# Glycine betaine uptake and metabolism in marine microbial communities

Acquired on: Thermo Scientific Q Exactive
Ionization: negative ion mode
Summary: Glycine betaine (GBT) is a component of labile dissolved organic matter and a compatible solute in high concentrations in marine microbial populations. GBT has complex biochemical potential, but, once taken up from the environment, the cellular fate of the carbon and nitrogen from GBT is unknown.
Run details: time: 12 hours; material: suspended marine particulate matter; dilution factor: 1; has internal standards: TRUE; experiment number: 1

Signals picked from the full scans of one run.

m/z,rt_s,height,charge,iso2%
157.0510,1024,8.5e5,-,-
118.0399,1024,8.4e5,-,-
134.0349,1024,7.6e5,-,-
150.0662,1024,7.4e5,-,-
159.0667,1024,7.1e5,-,-
133.0508,1024,6.9e5,-,-
60.9822,1024,6.8e5,-,-
171.0667,1024,6.3e5,-,-
107.0239,1024,5.5e5,-,-
187.0617,1024,4.9e5,-,-
147.0666,1024,4.7e5,-,-
93.0081,1024,4.3e5,-,-
144.0556,1024,4.1e5,-,-
138.0661,1024,3.8e5,-,-
121.0395,1024,3.8e5,-,-
149.0458,1024,3.7e5,-,-
146.0349,1024,3.5e5,-,-
100.9844,1024,3.3e5,-,-
164.0456,1024,3.2e5,-,-
119.0239,1024,3.2e5,-,-
146.0713,1024,3.2e5,-,-
116.0242,1024,3.1e5,-,-
133.0396,1024,3.0e5,-,-
160.0506,1024,2.9e5,-,-
89.0132,1024,2.7e5,-,-
201.0775,1024,2.6e5,-,-
184.0621,1024,2.6e5,-,-
216.0886,1024,2.3e5,-,-
174.0663,1024,2.3e5,-,-
156.0558,1024,2.1e5,-,-
210.0780,1024,2.0e5,-,-
228.0887,1024,2.0e5,-,-
120.0191,1024,1.9e5,-,-
191.0932,1024,1.9e5,-,-
188.0570,1024,1.8e5,-,-
200.0934,1024,1.7e5,-,-
196.0622,1024,1.5e5,-,-
158.0462,1024,1.5e5,-,-
183.0669,1024,1.5e5,-,-
213.0886,1024,1.4e5,-,-
139.0502,1024,1.4e5,-,-
241.0840,1024,1.4e5,-,-
178.0614,1024,1.3e5,-,-
180.0770,1024,1.3e5,-,-
115.0289,1024,1.1e5,-,-
88.0391,1024,7.3e4,-,-
90.0085,1024,6.8e5,-,-
172.0620,1024,3.6e5,-,-
150.0299,1024,1.9e5,-,-
304.9204,1025,1.0e5,-,-
202.0728,1026,2.7e5,-,-
143.0352,1026,1.6e5,-,-
123.0188,1026,1.5e5,-,-
117.0191,1026,1.5e5,-,-
185.0825,1026,1.4e5,-,-
204.0885,1026,1.2e5,-,-
138.0298,1026,1.2e5,-,-
179.0564,1026,1.1e5,-,-
136.0505,1027,8.8e5,-,-
175.0617,1027,5.8e5,-,-
186.0778,1027,4.9e5,-,-
65.9972,1027,3.5e5,-,-
97.0395,1027,3.1e5,-,-
125.0344,1027,3.0e5,-,-
152.0456,1027,2.4e5,-,-
96.0555,1027,2.2e5,-,-
69.0081,1027,1.9e5,-,-
140.0454,1027,1.7e5,-,-
161.0824,1027,1.7e5,-,-
123.9009,1027,1.4e5,-,-
94.0034,1027,1.2e5,-,-
100.0028,1027,8.5e4,-,-
68.0129,1028,8.4e5,-,-
92.0241,1028,7.2e5,-,-
60.8694,1028,7.0e5,-,-
66.0085,1028,6.2e5,-,-
108.0191,1028,4.7e5,-,-
95.0239,1028,4.1e5,-,-
67.0289,1028,2.0e5,-,-
129.0910,1028,9.6e4,-,-
61.0164,1029,9.3e5,-,-
76.9867,1029,2.0e5,-,-
98.0347,1029,1.4e5,-,-
104.0242,1029,1.3e5,-,-
137.0458,1029,1.2e5,-,-
101.0343,1030,1.2e5,-,-
205.1591,1031,1.8e5,-,-
116.9332,1031,8.3e4,-,-
188.9536,1032,1.6e5,-,-
76.9687,1032,1.3e5,-,-
94.9918,1033,1.2e5,-,-
138.0186,1033,1.0e5,-,-
171.1381,1033,9.6e4,-,-
60.9569,1034,2.7e5,-,-
227.8299,1034,1.7e5,-,-
134.9808,1034,1.3e5,-,-
82.0286,1035,7.4e5,-,-
110.0348,1035,4.7e5,-,-
124.0504,1035,4.6e5,-,-
134.0712,1035,2.3e5,-,-
